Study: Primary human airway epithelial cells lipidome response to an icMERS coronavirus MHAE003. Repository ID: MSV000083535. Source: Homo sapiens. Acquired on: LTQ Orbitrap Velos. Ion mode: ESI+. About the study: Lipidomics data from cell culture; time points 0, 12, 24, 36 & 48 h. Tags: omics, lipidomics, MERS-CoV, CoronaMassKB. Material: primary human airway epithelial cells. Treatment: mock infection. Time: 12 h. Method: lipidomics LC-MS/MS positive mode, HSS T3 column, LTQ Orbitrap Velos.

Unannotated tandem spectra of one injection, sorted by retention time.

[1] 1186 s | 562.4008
235.290 = 8, 236.216 = 7, 249.252 = 6, 336.210 = 8, 406.452 = 6, 417.511 = 10, 418.492 = 14, 419.461 = 10, 422.424 = 13, 433.520 = 8, 460.556 = 7, 474.665 = 25, 475.537 = 20, 476.197 = 11, 488.594 = 6, 489.671 = 7, 490.709 = 8, 499.564 = 23, 501.702 = 7, 503.571 = 21, 504.706 = 21, 505.999 = 19, 506.742 = 17, 516.625 = 8, 517.679 = 19, 518.930 = 8, 526.744 = 7, 527.746 = 10, 528.623 = 6, 529.815 = 6, 532.620 = 19, 534.483 = 6, 543.711 = 19, 544.697 = 100, 545.665 = 63, 553.732 = 7

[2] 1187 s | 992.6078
104.107 = 83, 105.110 = 8, 184.073 = 100, 185.077 = 11, 478.327 = 11, 479.331 = 12, 496.338 = 64, 497.341 = 68

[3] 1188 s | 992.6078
478.496 = 15, 479.529 = 12, 496.512 = 100, 497.513 = 72, 510.517 = 9, 511.507 = 4, 599.657 = 31, 600.661 = 30

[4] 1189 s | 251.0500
123.095 = 17, 154.830 = 4, 175.213 = 5, 205.261 = 5, 209.147 = 9, 233.274 = 100

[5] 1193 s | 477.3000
364.360 = 27, 365.398 = 14, 419.354 = 14, 420.368 = 41, 421.365 = 100, 459.514 = 10

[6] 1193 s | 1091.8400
615.810 = 48, 616.751 = 100, 617.738 = 87, 618.691 = 11, 988.594 = 6, 994.034 = 5, 1055.918 = 14, 1060.124 = 4, 1073.981 = 5

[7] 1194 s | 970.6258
456.516 = 28, 495.319 = 26, 498.461 = 21, 518.559 = 19, 521.623 = 21, 565.528 = 34, 599.566 = 17, 642.539 = 20, 643.647 = 62, 644.628 = 81, 645.883 = 27, 648.799 = 17, 761.274 = 29, 775.050 = 18, 829.977 = 22, 831.922 = 37, 853.722 = 19, 857.987 = 83, 858.965 = 60, 868.325 = 27, 885.842 = 19, 888.941 = 17, 891.435 = 29, 899.160 = 17, 908.892 = 20, 910.761 = 26, 913.768 = 18, 915.985 = 23, 920.896 = 17, 934.008 = 41, 934.966 = 22, 939.083 = 42, 945.138 = 28, 952.413 = 55, 953.064 = 100, 954.018 = 90

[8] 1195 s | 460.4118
140.112 = 10, 321.380 = 25, 347.379 = 9, 348.381 = 100, 404.372 = 9, 442.405 = 20, 443.499 = 8

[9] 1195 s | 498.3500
104.107 = 53, 105.110 = 17, 184.073 = 100, 185.077 = 38, 186.077 = 29, 442.220 = 7, 480.334 = 12

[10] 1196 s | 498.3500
184.175 = 32, 185.169 = 12, 441.430 = 8, 442.471 = 4, 479.561 = 100, 480.540 = 74

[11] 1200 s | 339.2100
121.129 = 23, 125.143 = 26, 142.951 = 27, 167.179 = 32, 251.174 = 22, 255.313 = 100, 267.302 = 36, 269.300 = 33, 304.346 = 64, 311.358 = 44

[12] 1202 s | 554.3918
181.091 = 8, 184.148 = 5, 255.261 = 6, 314.266 = 16, 481.433 = 8, 491.685 = 13, 494.666 = 5, 495.524 = 8, 496.529 = 100, 497.715 = 12, 509.585 = 13, 513.523 = 4, 518.705 = 5, 519.553 = 8, 535.678 = 10, 536.643 = 26, 537.591 = 39

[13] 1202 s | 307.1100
251.154 = 100, 251.770 = 16

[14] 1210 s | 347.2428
225.235 = 6, 235.250 = 23, 291.276 = 100

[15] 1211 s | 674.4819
520.559 = 15, 561.790 = 16, 562.556 = 100, 563.300 = 6, 614.754 = 5, 627.676 = 17

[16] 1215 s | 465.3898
241.140 = 42, 353.265 = 100, 465.390 = 62

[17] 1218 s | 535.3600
104.926 = 19, 117.866 = 23, 168.991 = 19, 184.071 = 56, 187.103 = 19, 218.855 = 22, 283.900 = 20, 363.181 = 38, 364.056 = 25, 422.290 = 50, 423.285 = 31, 434.219 = 47, 437.080 = 40, 461.077 = 24, 479.125 = 39, 490.280 = 75, 493.146 = 100

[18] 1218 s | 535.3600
422.423 = 28, 423.503 = 10, 475.429 = 100, 476.441 = 7, 479.261 = 8, 489.384 = 7, 490.521 = 8, 493.360 = 5, 516.583 = 8

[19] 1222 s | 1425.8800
510.110 = 16, 569.312 = 13, 572.840 = 4, 626.088 = 12, 666.518 = 16, 745.876 = 54, 764.492 = 15, 910.040 = 22, 938.276 = 17, 963.803 = 30, 989.932 = 16, 1040.257 = 13, 1049.061 = 74, 1050.707 = 14, 1199.337 = 16, 1219.835 = 100, 1283.321 = 94, 1287.331 = 36, 1324.138 = 47, 1392.794 = 22

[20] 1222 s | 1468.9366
724.136 = 5, 971.090 = 6, 993.004 = 9, 994.746 = 100, 1012.392 = 13, 1027.163 = 9, 1253.550 = 14, 1305.996 = 4, 1356.049 = 5, 1356.728 = 7, 1398.590 = 9, 1434.238 = 6, 1436.506 = 8, 1444.333 = 7, 1456.588 = 5

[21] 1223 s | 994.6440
498.511 = 5, 519.460 = 100, 520.476 = 83, 707.737 = 4, 747.037 = 5, 781.718 = 7, 933.791 = 6, 962.846 = 5, 976.849 = 9

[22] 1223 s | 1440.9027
297.158 = 7, 408.654 = 6, 638.174 = 6, 672.574 = 4, 797.974 = 5, 850.489 = 5, 858.819 = 5, 901.775 = 4, 905.701 = 100, 924.149 = 9, 941.701 = 10, 966.941 = 86, 992.079 = 9, 1031.158 = 11, 1154.479 = 7, 1192.819 = 10, 1228.066 = 26, 1296.245 = 22, 1317.670 = 19, 1376.527 = 8, 1410.187 = 25, 1423.654 = 37, 1435.942 = 68

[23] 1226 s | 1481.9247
533.660 = 10, 925.624 = 30, 951.753 = 5, 994.843 = 4, 1006.801 = 27, 1007.831 = 100, 1009.952 = 8, 1010.754 = 9, 1022.471 = 10, 1320.570 = 11, 1404.081 = 13, 1439.487 = 5, 1463.443 = 8, 1464.311 = 15

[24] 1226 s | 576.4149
184.170 = 7, 306.338 = 8, 352.375 = 5, 393.430 = 43, 394.198 = 15, 404.862 = 5, 417.742 = 5, 419.418 = 9, 430.465 = 5, 463.496 = 28, 464.532 = 100, 471.422 = 6, 474.401 = 8, 475.478 = 67, 476.493 = 43, 477.512 = 85, 499.733 = 5, 512.543 = 6, 513.505 = 5, 515.553 = 17, 516.587 = 12, 517.544 = 43, 518.544 = 14, 520.466 = 9, 521.327 = 11, 525.691 = 6, 531.511 = 7, 532.707 = 6, 541.385 = 29, 544.501 = 6, 548.527 = 21, 549.553 = 5, 557.999 = 40, 558.725 = 56, 559.675 = 53, 565.533 = 33

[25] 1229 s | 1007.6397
504.563 = 10, 677.182 = 4, 729.877 = 5, 895.746 = 14, 908.818 = 6, 933.356 = 6, 946.818 = 22, 951.762 = 100, 959.017 = 4, 971.987 = 6, 973.967 = 5, 975.970 = 10, 978.096 = 5, 989.861 = 12, 990.779 = 11

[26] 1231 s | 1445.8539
311.143 = 5, 414.740 = 16, 535.447 = 5, 566.026 = 5, 572.429 = 6, 591.427 = 11, 685.923 = 6, 711.782 = 5, 786.219 = 15, 811.765 = 6, 859.707 = 29, 915.898 = 11, 949.875 = 24, 971.873 = 98, 972.830 = 15, 990.400 = 6, 1005.895 = 7, 1014.818 = 9, 1026.754 = 6, 1110.352 = 7, 1148.036 = 13, 1151.700 = 7, 1161.371 = 13, 1164.914 = 24, 1202.569 = 10, 1207.917 = 11, 1302.719 = 22, 1334.214 = 13, 1344.545 = 14, 1371.156 = 25, 1385.208 = 19, 1390.338 = 100, 1411.876 = 10, 1413.468 = 4, 1427.852 = 8, 1437.150 = 11

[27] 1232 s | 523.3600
184.135 = 27, 185.086 = 7, 504.535 = 43, 505.531 = 100, 506.430 = 4

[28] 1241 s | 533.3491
255.303 = 43, 293.235 = 4, 378.449 = 4, 379.423 = 25, 392.383 = 15, 420.464 = 27, 421.396 = 98, 422.099 = 5, 459.562 = 7, 461.493 = 5, 473.443 = 14, 475.504 = 13, 477.328 = 100, 487.530 = 9, 488.472 = 9, 497.562 = 8, 501.482 = 6, 514.569 = 14, 515.541 = 54, 516.495 = 10, 524.271 = 8

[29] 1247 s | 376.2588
121.101 = 5, 135.174 = 5, 164.083 = 5, 237.277 = 5, 302.370 = 11, 316.384 = 5, 320.318 = 10, 358.414 = 100

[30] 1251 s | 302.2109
113.069 = 13, 129.172 = 13, 133.130 = 36, 137.159 = 17, 147.166 = 25, 161.183 = 29, 178.193 = 36, 203.241 = 71, 217.220 = 100, 232.290 = 28, 234.162 = 25, 243.055 = 23, 260.313 = 54, 267.749 = 20, 275.280 = 28, 294.019 = 17

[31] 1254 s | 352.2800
163.178 = 100, 208.162 = 15

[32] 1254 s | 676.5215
138.127 = 1, 140.107 = 2, 184.073 = 4, 410.274 = 4, 431.335 = 4, 460.327 = 1, 461.334 = 3, 478.336 = 25, 491.344 = 1, 508.335 = 2, 522.399 = 19, 534.398 = 1, 543.460 = 7, 564.397 = 26, 573.458 = 6, 590.461 = 27, 603.470 = 4, 604.478 = 2, 620.459 = 1, 676.522 = 100

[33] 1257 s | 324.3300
114.134 = 14, 149.182 = 8, 153.187 = 8, 170.207 = 23, 179.215 = 8, 195.154 = 8, 199.154 = 14, 220.223 = 9, 240.301 = 76, 265.334 = 42, 268.312 = 100, 279.318 = 42, 281.321 = 14, 283.327 = 12, 297.321 = 11

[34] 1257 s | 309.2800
74.105 = 15, 109.098 = 13, 137.088 = 6, 165.125 = 13, 191.177 = 5, 193.220 = 4, 207.224 = 5, 233.295 = 4, 244.127 = 16, 244.952 = 5, 251.310 = 61, 267.290 = 7, 273.339 = 20, 281.253 = 6, 291.348 = 100

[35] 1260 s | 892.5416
229.152 = 14, 271.065 = 100, 343.268 = 7, 385.095 = 21, 457.400 = 14, 499.324 = 13, 544.538 = 10, 571.420 = 10, 573.552 = 7, 613.610 = 4, 679.573 = 65, 685.685 = 4, 687.533 = 6, 801.589 = 6, 842.506 = 4, 843.753 = 34, 874.950 = 6, 875.854 = 11

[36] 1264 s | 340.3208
322.391 = 100, 323.374 = 13

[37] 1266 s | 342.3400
272.136 = 5, 299.313 = 14, 300.324 = 5, 324.325 = 99, 342.336 = 100

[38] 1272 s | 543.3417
215.258 = 8, 225.275 = 8, 337.397 = 7, 367.711 = 7, 373.378 = 5, 400.404 = 5, 403.474 = 6, 422.854 = 9, 440.478 = 8, 441.422 = 5, 445.273 = 12, 458.522 = 7, 467.540 = 10, 469.550 = 14, 480.696 = 11, 482.475 = 12, 483.413 = 10, 484.699 = 8, 485.593 = 45, 487.477 = 58, 488.192 = 5, 496.756 = 7, 498.684 = 16, 499.611 = 7, 500.462 = 7, 507.729 = 14, 508.559 = 10, 509.726 = 6, 510.608 = 7, 511.573 = 8, 517.710 = 5, 524.688 = 32, 525.584 = 100, 526.606 = 38, 528.910 = 5, 531.919 = 14

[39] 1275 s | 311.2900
109.144 = 100, 111.117 = 53, 113.153 = 18, 149.182 = 55, 165.183 = 64, 183.234 = 25, 189.193 = 17, 191.238 = 74, 199.255 = 66, 233.156 = 22, 276.291 = 19

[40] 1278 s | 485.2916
123.136 = 7, 139.128 = 7, 147.118 = 21, 151.122 = 7, 165.110 = 5, 169.150 = 36, 169.794 = 5, 171.158 = 5, 187.181 = 16, 243.288 = 6, 279.347 = 10, 285.336 = 10, 303.272 = 12, 315.289 = 7, 325.281 = 7, 333.316 = 37, 334.005 = 6, 335.365 = 20, 351.358 = 100, 352.337 = 8, 358.427 = 7, 359.441 = 5, 363.424 = 11, 403.677 = 5, 424.510 = 6, 425.523 = 6, 428.654 = 9, 429.447 = 27, 441.482 = 19, 442.513 = 7, 453.463 = 5, 467.539 = 68
